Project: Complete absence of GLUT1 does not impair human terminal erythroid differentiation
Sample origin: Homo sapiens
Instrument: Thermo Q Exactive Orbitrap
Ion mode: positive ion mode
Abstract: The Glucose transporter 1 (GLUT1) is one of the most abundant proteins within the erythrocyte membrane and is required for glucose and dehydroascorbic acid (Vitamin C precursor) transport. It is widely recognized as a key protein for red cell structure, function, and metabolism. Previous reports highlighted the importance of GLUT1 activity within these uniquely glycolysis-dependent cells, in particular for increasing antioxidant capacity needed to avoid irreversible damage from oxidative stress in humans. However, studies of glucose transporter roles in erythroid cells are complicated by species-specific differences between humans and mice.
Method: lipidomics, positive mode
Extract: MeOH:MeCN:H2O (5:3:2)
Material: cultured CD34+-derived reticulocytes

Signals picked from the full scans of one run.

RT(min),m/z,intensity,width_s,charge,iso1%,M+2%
4.81,157.991,8.8e4,5,-,-,-
4.81,237.063,8.2e4,5,-,-,-
4.81,205.111,8.2e4,6,-,-,-
4.81,175.985,8.2e4,8,-,-,-
4.81,176.997,8.0e4,5,-,-,-
4.81,216.017,7.2e4,5,-,-,-
4.81,184.018,7.0e4,5,-,-,-
4.81,380.183,6.7e4,6,-,-,-
4.81,368.425,6.1e4,6,-,-,-
4.81,215.983,5.9e4,5,-,-,-
4.81,127.123,5.8e4,62,-,-,-
4.81,172.976,5.5e4,9,-,-,-
4.81,236.043,4.8e4,43,-,-,-
4.81,222.025,4.4e4,5,-,-,-
4.81,176.983,3.3e4,5,-,-,-
4.81,327.272,2.8e4,5,-,-,-
4.83,202.228,1.4e5,5,-,-,-
4.83,280.954,9.2e4,5,-,-,-
4.83,365.106,7.8e4,5,-,-,-
4.83,760.585,7.7e4,6,-,-,-
4.83,398.194,6.4e4,5,-,-,-
4.83,282.950,3.8e4,5,-,-,-
4.83,616.177,3.4e4,8,-,-,-
4.85,231.218,1.0e5,5,-,-,-
4.85,199.192,7.9e4,5,-,-,-
4.85,758.569,7.4e4,6,-,-,-
4.85,362.957,3.4e4,6,-,-,-
4.85,415.244,1.9e4,6,-,-,-
4.87,186.995,1.3e5,10,-,-,-
4.87,205.065,5.3e4,8,-,-,-
4.87,226.988,5.0e4,6,-,-,-
4.87,403.244,2.9e4,6,-,-,-
4.87,447.270,2.5e4,5,-,-,-
4.89,265.123,5.1e4,8,-,-,-
